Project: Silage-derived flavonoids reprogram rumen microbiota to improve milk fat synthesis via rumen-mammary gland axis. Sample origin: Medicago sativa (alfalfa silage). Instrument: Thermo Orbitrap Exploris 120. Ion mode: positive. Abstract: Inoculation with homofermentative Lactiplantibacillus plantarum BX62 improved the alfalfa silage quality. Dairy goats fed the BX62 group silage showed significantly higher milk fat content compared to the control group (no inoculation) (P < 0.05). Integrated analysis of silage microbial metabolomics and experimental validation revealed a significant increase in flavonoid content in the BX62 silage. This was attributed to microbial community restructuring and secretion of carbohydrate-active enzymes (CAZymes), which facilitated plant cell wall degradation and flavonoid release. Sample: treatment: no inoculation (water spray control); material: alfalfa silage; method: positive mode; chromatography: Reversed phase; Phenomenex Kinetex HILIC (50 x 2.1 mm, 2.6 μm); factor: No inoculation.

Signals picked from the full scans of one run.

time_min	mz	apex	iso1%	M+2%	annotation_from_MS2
3.13	219.1015	2.6e7	14	-
3.13	327.1590	1.6e7	21	-	C20H23O4+
3.14	385.2198	1.9e7	20	2
3.15	309.2060	1.1e7	19	-
3.16	248.1314	3.3e7	12	4	C11H22NO3S+
3.16	253.1419	2.1e7	13	-
3.16	195.1379	1.2e7	13	-	C12H19O2+
3.16	331.1541	1.6e7	20	-
3.17	334.2376	1.2e7	21	-
3.18	234.2063	6.3e7	13	1
3.20	311.1464	7.8e7	15	2
3.20	364.1980	2.6e7	18	-	C17H26N5O4+
3.20	289.1645	2.0e7	15	-	C14H25O6+
3.20	295.1878	1.8e7	17	-
3.20	327.1206	1.3e7	15	6
3.20	237.1848	1.2e7	18	-	C15H25O2+
3.20	326.2325	1.1e7	19	-	C18H32NO4+
3.21	336.1839	5.4e7	17	4	C15H30NO5S+
3.22	295.1517	1.8e7	13	-
3.25	250.1471	4.6e7	12	4	C11H24NO3S+
3.25	593.1506	2.1e7	29	7
3.26	387.1439	1.2e7	24	-
3.26	607.2156	1.2e7	35	-
3.27	616.2658	2.0e7	38	9
3.27	357.1332	1.1e7	20	-	C20H21O6+
3.28	80.0494	1.5e7	-	-
3.29	213.1484	1.5e7	13	-	C12H21O3+
3.29	253.1410	1.1e7	14	-
3.29	350.2186	5.3e7	18	2
3.29	255.1566	5.0e7	13	1
3.29	215.1640	3.3e7	13	-
3.29	315.0863	2.0e7	18	-	C17H15O6+
3.29	197.1535	1.9e7	12	-
3.29	102.0912	1.4e7	-	-	C5H12NO+
3.29	233.1746	1.4e7	13	-
3.29	179.1429	1.3e7	13	-
3.31	267.1202	4.5e7	13	-
3.31	348.0900	1.2e7	19	-
3.32	345.1696	1.4e7	24	-	C20H25O5+
3.35	84.0807	8.7e7	-	-	C5H10N+
3.36	367.2089	4.9e7	20	-	C18H32NaO6+
3.36	315.0862	2.1e7	-	-	C17H15O6+
3.37	600.2703	6.5e7	37	8
3.37	309.2057	1.9e7	-	-
3.37	209.1534	2.8e7	14	-	C13H21O2+
3.37	277.1772	1.6e7	15	-
3.38	285.0756	1.9e7	20	-
3.40	255.1565	1.1e7	13	-
3.41	246.2425	2.2e8	15	1	C14H32NO2+
3.41	290.2688	8.0e7	17	2
3.41	255.0650	5.9e7	16	2
3.41	334.2950	1.4e7	19	-
3.42	317.0653	1.6e8	18	2
3.42	102.0912	2.4e7	6	-	C5H12NO+
3.42	85.0759	1.3e7	-	-
3.42	293.2110	1.1e7	19	-	C18H29O3+
3.43	369.2248	3.4e7	20	-
3.43	227.1276	1.4e7	14	-
3.43	347.2427	1.3e7	19	-	C18H35O6+
3.43	249.1095	2.8e7	14	-
3.43	202.2164	2.7e7	13	-
3.44	584.2754	5.9e7	38	8
3.44	175.1479	1.8e7	14	-	C13H19+
3.44	211.1690	6.5e7	14	1	C13H23O2+
3.44	193.1585	3.1e7	15	-	C13H21O+
3.46	191.1429	2.9e7	15	-
3.47	287.0547	2.2e8	17	2
3.48	84.0806	1.2e8	-	-
3.50	251.1252	1.2e8	13	1
3.50	229.1432	5.6e7	12	1
3.50	211.1327	2.0e7	12	-	C12H19O3+
3.50	267.0991	1.8e7	14	6
3.50	271.1902	1.4e7	12	-	C15H27O4+
3.51	331.0806	1.0e9	19	3
3.52	299.1827	1.3e7	14	-
3.52	365.1932	1.1e7	-	-
3.55	385.2924	1.3e7	21	-
3.56	279.1928	6.5e7	17	2
3.56	221.1897	2.0e7	16	-
3.57	262.2374	4.9e7	16	1
3.58	383.2765	2.6e7	22	-
3.59	301.0701	6.9e8	17	2
3.59	381.2609	1.6e7	21	-
3.63	277.1771	5.4e7	17	1
3.63	363.2503	2.2e7	21	-
3.63	272.2216	1.5e7	17	-
3.64	271.0596	7.7e8	16	2
3.65	298.1435	2.4e7	21	-	C18H20NO3+
3.65	102.0911	2.2e7	4	-	C5H12NO+
3.65	85.0758	1.1e7	-	-
3.65	287.0547	9.0e7	17	2
3.66	332.2793	1.1e7	19	-
3.67	181.1221	7.2e7	13	-	Dihydroactinidiolide, C11H16O2 [M+H]+
3.68	406.3525	1.1e7	28	-	C22H48NO5+
3.69	362.3262	8.1e7	22	3	C20H44NO4+
3.69	318.2998	4.1e8	20	2
3.70	274.2736	1.0e9	18	2
3.70	84.0806	1.3e8	-	-	C5H10N+
3.70	299.0911	2.1e7	18	-	C17H15O5+
3.70	102.0911	1.5e7	-	-	C5H12NO+
3.70	80.0494	1.4e7	-	-
3.71	959.5205	1.4e7	61	23
3.72	275.2002	6.6e7	20	2
3.72	293.2109	8.2e7	20	2	C18H29O3+
3.72	367.1878	3.2e7	19	8
3.72	679.4389	2.0e7	42	-
3.73	346.2586	8.8e7	20	-	C18H36NO5+
3.73	84.0806	1.4e8	6	-	C5H10N+
3.75	230.2475	1.7e8	15	1
3.75	235.1690	2.9e7	15	-
3.75	973.4998	1.6e7	57	18
3.77	345.0968	1.2e7	20	-
3.78	375.1072	3.2e7	21	3
3.78	256.2633	1.2e7	17	-
3.78	102.0912	1.8e7	-	-	C5H12NO+
3.78	272.2583	1.4e7	18	-	C16H34NO2+
3.78	827.4421	1.4e7	45	13
3.78	283.1879	1.2e7	16	-
3.79	265.1409	1.1e7	14	-
3.80	331.2477	3.3e7	20	2
3.80	277.2160	2.6e7	19	2	C18H29O2+
3.80	313.2373	2.8e7	21	-	C18H33O4+
3.80	471.3470	1.2e7	30	-
3.81	347.1829	1.2e7	19	-
3.82	349.1985	2.9e7	21	-
3.82	395.2404	1.2e7	22	-
3.83	295.2266	4.5e7	19	-	C18H31O3+
3.84	353.2298	1.1e8	21	2
3.84	401.1570	1.4e7	21	-
3.84	369.2037	1.3e7	20	7
3.84	396.2016	1.3e7	21	-	C20H30NO7+
3.85	348.2744	3.3e7	21	3
3.85	309.2051	2.8e7	-	-
3.85	287.2216	1.4e7	17	5
3.85	251.2004	1.1e7	18	-	C16H27O2+
3.86	311.2211	2.8e7	17	-
3.86	269.2110	1.8e7	18	-
3.87	369.2975	1.5e7	22	-
3.87	253.2160	1.3e7	17	-
3.87	271.2267	1.1e7	19	-
3.87	293.2837	1.1e7	22	-
3.88	84.0806	1.3e8	-	-	C5H10N+
3.88	351.2139	2.5e8	20	-
3.89	235.1691	4.2e7	17	-
3.89	102.0911	3.1e7	6	-	C5H12NO+
3.89	85.0758	1.7e7	-	-
3.89	292.1987	1.2e7	-	-
3.89	290.2687	2.3e8	18	2	C16H36NO3+
3.89	302.2688	3.7e7	18	2	C17H36NO3+
3.90	199.0752	2.4e7	12	-	C13H11O2+
3.91	365.2661	1.1e7	22	-
3.92	367.2817	2.4e7	23	-
3.93	291.1953	6.5e7	-	-
3.93	331.1878	3.1e7	18	-
3.93	307.1900	1.8e7	19	-	C18H27O4+
3.93	289.1797	1.6e7	21	-
3.93	329.1722	1.4e7	19	-
3.93	84.0806	1.3e8	-	-	C5H10N+
3.93	390.3576	2.4e7	24	4
3.94	346.3313	1.1e8	23	3
3.94	285.0755	1.1e7	18	-
3.94	302.3051	2.4e8	20	2
3.95	258.2789	2.3e7	17	-
3.95	355.2457	1.4e7	23	-
3.97	257.1745	1.3e7	16	-	C14H25O4+
3.97	279.1564	2.4e7	16	-
3.97	572.4518	1.3e7	42	8
3.97	335.1829	1.2e7	17	-
3.98	316.2840	1.9e9	20	2
3.98	84.0807	1.2e8	7	-	C5H10N+
3.98	626.4985	1.9e7	38	-
3.98	628.4782	1.5e7	42	11
3.99	658.5255	1.6e7	55	-
3.99	629.4023	2.2e7	42	9
3.99	922.6974	1.3e7	59	20
3.99	622.4676	1.1e7	41	-	C36H64NO7+
4.00	624.4473	1.8e7	43	10
4.00	457.3676	1.8e7	34	25
4.00	439.3570	1.3e7	29	-
4.00	628.5124	1.3e7	38	20
4.01	624.4833	2.3e7	41	-
4.02	309.2061	3.5e7	19	-
4.02	331.1878	2.7e7	23	-
4.02	84.0806	1.4e8	6	-	C5H10N+
4.02	313.2374	1.2e7	19	-
4.02	627.5309	1.1e7	-	-
4.03	312.2533	1.1e7	21	-
4.03	430.2811	1.1e7	28	-
4.05	84.0806	1.4e8	-	-	C5H10N+
4.05	298.2739	3.6e7	19	-
4.05	280.2633	1.5e7	19	-	C18H34NO+
4.09	621.4362	2.4e7	36	9
4.09	294.2426	1.5e7	19	-	C18H32NO2+
4.09	334.2350	1.2e7	19	-
4.10	84.0806	1.3e8	-	-	C5H10N+
4.10	300.2895	8.0e7	19	2
4.10	825.4264	1.2e7	43	15
4.10	677.4235	1.1e7	39	14
4.12	318.3001	1.3e8	20	2
4.12	279.2317	1.7e7	22	-	C18H31O2+
4.12	297.2423	1.1e7	21	-	C18H33O3+
4.13	102.0912	2.5e7	-	-	C5H12NO+
4.13	365.2297	2.3e7	20	-
4.14	379.2454	9.2e7	22	1
4.14	321.2423	3.2e7	23	2
4.14	374.2901	2.7e7	22	3	C20H40NO5+
4.15	459.3835	1.4e7	32	5
4.17	84.0806	1.3e8	-	-	C5H10N+
4.17	333.2035	2.6e8	20	-
4.17	275.2004	1.1e8	20	2	C18H27O2+
4.17	328.2482	3.5e7	20	2	C18H34NO4+
4.17	235.1692	3.2e7	15	-
4.17	349.1775	2.6e7	21	8
4.17	257.1899	1.3e7	20	-	C18H25O+
4.18	293.2111	7.4e7	20	-	C18H29O3+
4.20	85.0759	1.0e7	-	-
4.20	335.2193	1.2e8	19	2
4.20	277.2161	5.5e7	19	2
4.20	295.2267	3.7e7	19	2
4.20	313.2373	3.3e7	19	2	C18H33O4+
4.21	374.3628	3.9e7	24	3
4.21	359.2791	1.4e7	23	-
4.21	330.3366	8.2e7	20	3	C20H44NO2+
4.21	377.2299	1.2e7	22	-
4.24	310.2376	3.3e7	19	2
4.24	381.2614	3.0e7	22	-
4.24	331.1880	2.0e7	18	-
4.24	309.2060	1.9e7	18	-
4.24	323.2580	1.2e7	23	-
4.25	291.1954	3.7e7	19	-
4.26	569.2760	2.8e7	37	7
4.26	943.5261	6.8e7	51	16
4.26	102.0912	2.2e7	-	-	C5H12NO+
4.26	315.2530	1.8e7	20	-
4.26	400.3785	1.7e7	27	4
4.26	336.2508	1.5e7	-	-
4.26	296.2583	1.4e7	19	-	C18H34NO2+
4.27	356.3523	3.8e7	23	3
4.28	965.5079	1.2e7	-	-
4.29	299.2580	3.9e7	20	2	C18H35O3+
4.29	297.2424	2.8e7	20	-	C18H33O3+
4.29	339.2515	2.3e7	20	-
4.29	84.0807	1.2e8	-	-	C5H10N+
4.29	317.2688	1.6e7	20	-
4.30	84.0806	1.3e8	-	-	C5H10N+
4.30	330.2639	1.4e7	20	-
4.31	319.2267	3.5e7	23	-
4.31	292.2270	3.4e7	19	-	C18H30NO2+
4.31	338.2678	1.6e7	21	-	C20H36NO3+
4.31	359.2193	1.6e7	21	-
4.31	350.2301	1.4e7	17	-
4.33	102.0912	2.3e7	-	-	C5H12NO+
4.34	279.2318	1.6e7	21	-	C18H31O2+
4.34	314.2690	1.4e7	20	-	C18H36NO3+
4.35	84.0807	1.2e8	-	-	C5H10N+
4.35	294.2426	2.5e7	20	2
4.35	381.2614	2.1e7	20	-
4.36	443.3886	1.6e7	31	5
4.37	102.0912	1.9e7	-	-	C5H12NO+
4.37	333.2037	1.8e7	18	-
4.37	311.2217	1.2e7	17	-	C18H31O4+
4.38	337.2358	4.3e7	18	2
4.38	291.1955	1.6e7	20	-
4.38	278.2478	2.0e7	19	-	C18H32NO+
4.42	347.2193	4.8e7	21	-
4.42	307.2268	1.4e7	-	-	C19H31O3+
4.42	342.2635	1.3e7	20	-
4.43	308.2218	2.1e7	20	-	C18H30NO3+
4.43	819.4503	1.1e7	51	14	C42H68NaO14+
4.43	797.4683	4.1e7	47	15
4.43	349.2352	1.4e7	21	-
4.44	293.2110	2.1e8	20	2	C18H29O3+
4.44	315.1929	1.6e8	20	2
4.44	219.1742	8.7e7	16	2
4.45	553.4251	5.2e7	39	8	C36H57O4+
4.46	277.2160	3.6e8	19	2
4.46	275.2005	1.1e8	20	2
4.46	342.3001	3.1e7	22	3
4.46	402.3942	1.2e7	24	-
4.47	358.3678	3.1e7	23	3	C22H48NO2+
4.50	283.1840	1.4e8	18	2
4.50	305.1659	1.3e8	18	2
4.50	153.0483	4.1e7	8	-
4.50	507.3769	1.4e7	27	6
4.52	186.1487	3.4e7	11	-	C10H20NO2+
4.52	298.2739	1.5e7	21	-
4.53	320.2559	3.7e7	20	2
4.53	593.5253	1.2e7	39	18
4.53	296.2581	3.8e8	20	2
4.53	280.2633	2.5e8	19	2	C18H34NO+
4.53	318.2401	1.1e8	19	-	C18H33NNaO2+
4.53	336.2508	6.3e7	20	2	C18H35NNaO3+
4.53	263.2368	2.4e7	20	-	C18H31O+
4.53	613.4917	1.8e7	39	-
4.53	341.3160	1.3e7	24	-	C20H41N2O2+
4.53	85.0759	1.2e7	-	-
4.54	279.2318	6.9e7	19	2
4.54	172.1331	2.6e7	9	-	C9H18NO2+
4.54	200.2008	1.7e7	13	-
4.55	102.0912	2.5e7	-	-	C5H12NO+
4.55	303.2317	2.7e7	23	-
4.55	382.2950	1.3e7	25	-
4.56	361.2348	1.1e8	23	-
4.56	321.2423	4.4e7	22	-	C20H33O3+
4.56	356.2795	2.0e7	24	-	C20H38NO4+
4.56	281.2111	1.2e7	19	-	C17H29O3+
4.56	551.2653	1.1e7	40	7
4.56	384.3109	1.3e7	23	-
4.56	941.5104	1.1e7	-	-
4.57	363.2507	4.0e7	21	-
4.57	341.2686	2.1e7	24	-
4.57	323.2580	1.8e7	23	-
4.57	158.1174	1.4e7	-	-	C8H16NO2+
4.57	337.2372	2.8e7	22	-
4.58	359.2192	1.4e7	21	-
4.60	328.2844	1.0e8	19	2
4.60	278.2195	1.9e7	9	-
4.61	390.3002	1.4e7	30	-	FA 18:4 amide of leucine, C24H39NO3 [M+H]+
4.61	317.2086	8.1e7	19	2
4.61	365.2680	3.4e7	23	-	C22H37O4+
4.62	295.2266	1.5e8	20	2
4.62	277.2161	1.0e8	-	-
4.62	102.0912	4.9e7	6	-	C5H12NO+
4.62	85.0759	2.2e7	-	-
4.62	325.2736	1.6e7	21	-
4.64	367.2834	2.4e7	22	3
4.65	327.2892	2.0e7	-	-
4.67	291.2317	1.2e8	21	2	C19H31O2+
4.67	307.2266	7.7e7	21	2	C19H31O3+
4.67	319.2244	3.8e7	19	-
4.67	102.0911	3.5e7	-	-	C5H12NO+
4.67	329.2085	2.9e7	20	-
4.67	383.2791	1.7e7	26	-
4.67	85.0758	1.6e7	-	-
4.67	424.3056	1.0e7	25	-	C24H42NO5+
4.67	297.2423	3.9e7	20	2
4.67	275.2004	1.3e7	19	-	C18H27O2+
4.67	345.2998	1.2e7	23	-
4.67	565.2446	1.1e7	36	8
4.69	298.2738	2.2e8	20	2
4.69	320.2558	7.8e7	18	2
4.69	263.2368	3.6e7	19	2	C18H31O+
4.69	281.2475	2.5e7	20	-	C18H33O2+
4.69	339.2530	2.0e7	22	-	C20H35O4+
4.69	339.3005	1.7e7	23	-
4.69	429.3726	3.0e7	32	5	C29H49O2+
4.69	343.3318	2.3e7	23	-
4.69	595.5410	1.4e7	45	10	C36H71N2O4+
4.70	280.2633	1.9e8	20	2	C18H34NO+
4.71	84.0807	1.1e8	-	-	C5H10N+
4.72	607.2547	2.3e8	39	9
4.74	358.2951	1.3e7	20	-	C20H40NO4+
4.76	322.2737	1.1e8	22	2
4.76	441.3725	6.8e7	31	5	Soyaspongenol C, C30H48O2 [M+H]+
4.76	293.2474	3.9e7	19	2
4.76	423.3620	1.9e7	31	4
4.77	102.0912	4.5e7	6	-	C5H12NO+
4.77	85.0759	2.0e7	-	-
4.77	219.1741	2.1e7	15	-
4.78	343.2241	7.5e7	22	-
4.79	305.2471	4.7e8	22	2
4.79	321.2420	3.1e8	21	2
4.79	345.2399	4.0e7	21	3
4.79	275.2003	3.9e7	19	2	C18H27O2+
4.79	366.3001	2.3e7	23	-	C22H40NO3+
4.79	609.4877	2.0e7	48	11
4.79	172.1330	1.3e7	10	-	C9H18NO2+
4.79	364.2843	1.4e7	23	-
4.80	84.0806	9.0e7	-	-	C5H10N+
4.81	309.2422	5.6e7	20	2	C19H33O3+
4.81	349.2736	2.6e7	26	3	C22H37O3+
4.81	331.2242	1.2e7	20	-
4.84	621.2709	2.8e7	38	8
4.84	601.4252	2.7e7	46	11
4.84	228.2320	6.5e7	15	1	C14H29NO [M+H]+
4.84	341.3049	1.8e7	23	-	C21H41O3+
4.84	299.2580	1.7e7	19	-
4.86	102.0912	2.2e7	-	-	C5H12NO+
4.87	307.2629	2.2e8	22	2
4.87	311.2579	2.3e7	19	-
4.87	347.2558	1.5e7	20	-
4.87	283.2630	1.4e7	20	-
4.88	261.2211	1.1e7	18	-
4.88	549.2492	3.2e8	37	8
4.89	295.2630	2.9e7	20	3
4.91	345.2399	2.7e7	21	-
4.92	323.2579	1.7e8	22	2
4.92	277.2161	2.3e7	19	-
4.92	368.3158	1.5e7	25	-
4.92	324.2892	2.3e8	22	3	C20H38NO2+
4.92	259.2055	2.7e7	19	-	C18H27O+
4.92	305.2474	1.7e7	21	-
4.92	336.3259	1.6e7	25	-	C22H41NO [M+H]+
4.93	352.3208	1.6e7	26	-	C22H42NO2+
4.93	393.2999	1.5e7	28	-	C24H41O4+
4.94	635.2862	5.0e7	42	12
4.96	280.2630	7.1e8	20	2
4.96	263.2367	7.3e7	20	2	C18H31O+
4.96	559.5194	7.1e7	40	7	C36H67N2O2+
4.96	245.2261	1.7e7	20	-	C18H29+
